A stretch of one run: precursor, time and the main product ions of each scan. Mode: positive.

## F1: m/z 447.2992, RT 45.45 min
strong [>40%]: [178.086, 202.120, 216.140, 444.316, 444.390, 444.798, 445.314, 445.385, 447.300]
medium [10-40%]: [132.983, 139.077, 157.091, 215.126, 290.107, 387.272, 389.247, 445.254, 445.779]

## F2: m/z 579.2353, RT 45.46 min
strong [>40%]: [137.180, 145.092, 149.134, 276.153, 303.217, 315.071, 326.291, 372.296, 385.205, 390.346, 453.309, 463.278, 520.283, 564.500, 576.545, 576.587, 577.419, 577.484]

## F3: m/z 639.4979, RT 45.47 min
strong [>40%]: [123.118, 142.931, 194.125, 206.089, 239.909, 274.213, 297.723, 326.201, 334.365, 387.233, 447.322, 467.370, 503.258, 504.374, 567.333, 591.024, 615.693, 637.465]

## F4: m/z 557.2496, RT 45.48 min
strong [>40%]: [146.055, 146.123, 175.145, 393.354, 412.357, 554.379, 554.889, 555.417, 557.250]
medium [10-40%]: [145.047, 145.109, 149.127, 301.253, 371.230, 382.326, 411.236, 422.368, 555.503]

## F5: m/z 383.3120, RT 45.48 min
strong [>40%]: [381.296, 383.307]
medium [10-40%]: [169.093, 171.050, 205.202, 229.109, 247.242, 301.298, 313.207, 321.877, 322.249, 323.835, 327.240, 327.801, 338.325, 361.944, 365.962, 381.188]

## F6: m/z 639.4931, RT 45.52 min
strong [>40%]: [391.306, 455.344, 637.434, 637.477, 637.513, 639.501]
medium [10-40%]: [142.936, 198.973, 216.145, 235.157, 271.923, 297.240, 389.252, 545.371, 597.331, 600.456, 624.369, 636.436]

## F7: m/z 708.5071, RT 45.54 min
strong [>40%]: [495.261, 551.328, 663.457, 705.491, 706.496, 708.509]
medium [10-40%]: [150.049, 160.041, 170.918, 206.049, 337.228, 549.488, 564.538, 637.502, 642.596, 664.427, 681.428, 705.574]

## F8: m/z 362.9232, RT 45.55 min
strong [>40%]: [158.964, 226.951]
medium [10-40%]: [68.994, 120.027, 136.073, 163.145, 186.090, 227.107, 237.106, 253.096, 268.267, 268.289, 289.234, 304.309, 333.283, 342.302, 347.153, 360.381]

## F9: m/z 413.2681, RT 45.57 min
strong [>40%]: [95.085, 96.084, 137.131, 176.154, 218.103, 252.207, 293.678, 371.168, 389.726, 393.318]
medium [10-40%]: [229.170, 245.236, 312.286, 357.149, 410.297, 410.365, 411.220, 411.272]

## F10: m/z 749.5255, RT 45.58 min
strong [>40%]: [685.435, 749.522]
medium [10-40%]: [145.093, 160.139, 303.684, 343.229, 434.210, 461.316, 606.693, 642.298, 681.542, 686.422, 709.400, 710.487, 746.499, 746.752, 747.542, 747.986]

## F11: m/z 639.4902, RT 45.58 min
strong [>40%]: [359.215, 418.278, 498.346, 637.298, 637.485, 639.494]
medium [10-40%]: [218.206, 221.105, 259.109, 260.167, 339.214, 372.215, 383.260, 389.224, 521.232, 525.285, 545.148, 636.643]

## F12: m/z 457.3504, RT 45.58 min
strong [>40%]: [155.994, 174.123, 187.029, 198.981, 231.100, 274.263, 280.272, 315.111, 381.250, 387.288, 391.262, 413.194, 416.998, 454.377, 455.211, 455.326, 455.343, 455.420]

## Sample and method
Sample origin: Mus musculus
Instrument: maXis
Material: cecum
Dataset: Autism MIA mouse model 20140808
Tags: proteomics
MassIVE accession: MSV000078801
